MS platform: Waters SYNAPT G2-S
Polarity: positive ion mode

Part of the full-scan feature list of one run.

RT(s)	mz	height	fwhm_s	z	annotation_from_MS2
697	692.854	1.7e4	17	-
697	520.918	1.7e4	17	-
697	684.924	1.6e4	12	-
697	626.882	1.6e4	17	1
697	708.884	1.4e4	17	-
697	716.814	1.4e4	17	-
697	124.938	1.4e4	21	-
697	790.886	1.2e4	17	-
697	414.954	1.2e4	22	-
697	200.041	1.0e4	26	-
702	234.917	4.4e4	26	-
702	274.910	3.9e4	26	-
702	446.845	3.3e4	22	-
702	356.913	2.6e4	22	-
702	422.884	2.2e4	22	-
702	552.809	2.1e4	17	-
702	610.851	1.8e4	17	-
702	634.811	1.5e4	22	-
702	528.848	1.3e4	22	-
702	658.773	1.2e4	22	-
702	568.840	1.1e4	22	-
702	650.843	1.0e4	17	-
706	340.881	2.9e4	26	-
706	380.874	1.9e4	26	-
706	320.970	1.9e4	14	-
706	381.079	1.8e4	17	-
706	486.837	1.1e4	22	-
711	364.121	5.0e5	21	-
711	380.095	1.5e5	16	1
711	428.036	1.2e5	12	-
711	244.079	3.9e4	21	-
711	346.026	1.5e4	12	-
711	366.125	1.2e4	26	-
715	680.203	2.0e4	17	2
718	511.095	1.7e5	13	-	Citicoline, C14H26N4O11P2 [M+Na]+
718	164.930	8.2e4	16	-
718	284.888	4.2e4	13	-
718	668.155	4.2e4	25	-
718	404.847	4.0e4	13	-
718	244.896	2.5e4	18	-
718	130.087	1.9e4	13	-
718	266.878	1.6e4	13	-
718	684.201	1.6e4	46	1
718	278.142	1.3e4	18	-
723	489.113	3.0e5	13	-	Citicoline, C14H26N4O11P2 [M+H]+
723	342.139	2.7e5	18	-	C12H24NO10+
723	283.018	1.4e5	18	1
723	180.087	3.9e4	18	-
723	305.000	3.7e4	14	-
723	702.127	3.2e4	26	-
723	204.087	3.1e4	14	-
723	130.050	3.0e4	14	-
723	424.958	1.7e4	30	-
723	126.055	1.5e4	30	-
727	346.040	1.6e5	18	-
727	368.022	5.4e4	18	-
727	112.051	4.8e4	23	-
727	425.196	2.6e4	18	-
727	177.033	1.3e4	13	-
727	231.043	1.3e4	13	-
732	120.966	1.4e4	23	-
732	246.079	1.2e4	30	-
736	422.223	4.5e4	12	1
736	568.183	3.7e4	16	1
736	317.192	3.1e4	26	-
741	428.035	3.5e5	21	1
741	450.017	9.8e4	16	-
741	136.062	5.3e4	16	-
741	471.999	2.0e4	16	-
741	812.401	1.7e4	30	-
741	314.963	1.4e4	16	-
741	465.991	1.1e4	16	-
745	239.150	3.7e5	18	-
745	508.001	1.0e5	18	1
745	283.018	1.0e5	12	-
745	180.077	9.5e4	18	-
745	529.982	4.8e4	18	-
745	410.025	1.3e4	30	-
748	584.157	1.4e4	21	1
753	775.209	2.2e5	14	1
753	797.191	9.8e4	21	-
753	657.121	3.9e4	18	1
753	348.069	3.8e4	21	-
753	814.167	1.1e4	26	-
753	679.102	9.4e3	18	-
757	613.158	8.0e6	18	1
757	484.115	1.9e6	18	1
757	635.139	1.2e6	18	1
757	355.073	7.7e5	18	1
757	651.113	4.2e5	18	1
757	538.125	2.9e5	18	-	C18H28N5O10S2+
757	595.147	2.4e5	18	-
757	130.050	2.2e5	18	-
757	307.082	2.0e5	18	2
757	409.084	1.6e5	18	-
757	231.043	1.1e5	18	-
757	308.089	1.0e5	18	-
757	298.569	7.7e4	18	-
757	275.567	6.3e4	18	-
757	550.125	3.5e4	13	-
757	506.097	2.9e4	18	-
757	177.033	2.9e4	18	-
757	179.048	2.6e4	18	-
757	209.005	1.8e4	14	-
757	673.094	1.1e4	23	-
762	486.180	3.4e4	14	-
762	479.243	1.9e4	18	-
766	527.156	1.9e6	18	1
766	543.130	8.1e5	18	1
766	526.172	1.4e5	14	-
766	542.146	7.2e4	18	-
766	504.190	2.7e4	18	-
766	180.088	2.3e4	18	-
771	123.056	1.7e4	16	-
775	508.001	1.8e4	39	1
783	232.036	2.6e4	14	-
783	151.087	1.6e4	14	-
787	771.260	1.7e4	12	-
787	787.234	1.2e4	12	-
787	431.235	9.3e3	21	-
792	184.073	3.1e6	14	1	C5H15NO4P+
792	125.000	1.8e5	14	-
792	104.107	1.5e5	14	-
792	206.055	5.3e4	14	-
792	222.029	4.0e4	17	-
792	262.050	4.0e4	17	-
792	146.982	2.9e4	14	-
792	166.063	1.7e4	14	-
805	759.364	1.4e4	21	-
805	295.149	9.3e3	21	-
808	542.145	2.5e4	16	-
808	526.173	1.8e4	16	-
808	504.190	1.1e4	12	-
831	825.746	1.3e4	16	-
831	825.695	1.3e4	35	-
831	841.903	1.1e4	34	-
834	746.210	2.6e4	12	-
834	730.233	2.2e4	21	-
838	839.452	3.9e4	16	-
838	704.198	3.7e4	16	-
838	839.406	3.3e4	25	-
838	763.229	3.0e4	16	-
838	666.242	2.8e4	16	-
838	839.300	2.7e4	16	-
838	799.523	2.6e4	12	1
838	839.351	2.5e4	12	-
838	839.558	2.4e4	16	-
838	688.223	2.4e4	12	-
838	799.572	2.4e4	21	-
838	799.382	2.3e4	16	1
838	763.366	2.0e4	30	-
838	839.601	2.0e4	16	-
838	839.250	1.8e4	30	-
838	839.653	1.7e4	21	-
838	763.274	1.6e4	16	-
838	799.720	1.5e4	12	-
838	799.336	1.4e4	26	3
838	763.139	1.2e4	26	-
838	763.317	1.1e4	12	-
838	763.049	1.0e4	21	-
838	785.585	9.8e3	34	-
838	839.202	9.4e3	21	-
838	799.490	9.3e3	30	-
843	705.182	2.6e5	14	1
843	689.208	2.2e5	14	1
843	799.437	9.6e3	51	3
847	808.794	2.3e4	21	-
847	808.744	2.2e4	17	-
847	808.948	2.0e4	17	1
847	808.897	1.6e4	21	1
847	808.694	1.3e4	22	-
847	809.003	1.2e4	25	1
847	808.650	1.0e4	39	-
873	761.980	1.1e4	17	-
873	762.126	9.8e3	17	-
885	679.062	1.1e4	12	-
885	791.906	1.0e4	16	2
903	770.730	1.9e4	17	3
903	660.771	1.8e4	17	-
903	770.562	1.7e4	17	3
903	660.913	1.5e4	17	-
903	660.624	1.2e4	17	-
903	764.918	1.2e4	14	-
903	661.056	1.0e4	17	-
906	828.294	1.3e4	26	1
924	832.238	9.8e4	29	1
924	203.150	6.6e4	54	1
924	172.108	1.7e4	21	-
927	605.308	2.9e4	24	2
932	404.174	3.3e4	25	1
932	360.185	1.6e4	25	1
936	442.130	1.9e4	22	1
944	281.051	1.5e4	182	1
949	841.664	1.6e4	25	1
949	815.647	1.5e4	25	1
953	355.069	2.0e4	141	-
953	829.665	1.5e4	24	1
953	803.648	1.2e4	24	1
956	843.680	2.1e4	29	1
956	817.663	1.9e4	29	1
956	822.750	9.9e3	29	1	TG 48:1, C51H96O6 [M+NH4]+
956	266.159	9.5e3	49	1
961	831.678	1.9e4	29	1
961	810.750	9.5e3	20	1
965	845.695	2.1e4	29	1
970	824.764	1.1e4	22	1
1002	761.218	2.1e4	247	-
1022	760.218	4.6e4	247	-
1036	758.219	7.7e4	252	1
1039	684.201	7.0e4	243	1
1039	762.216	1.0e4	247	-
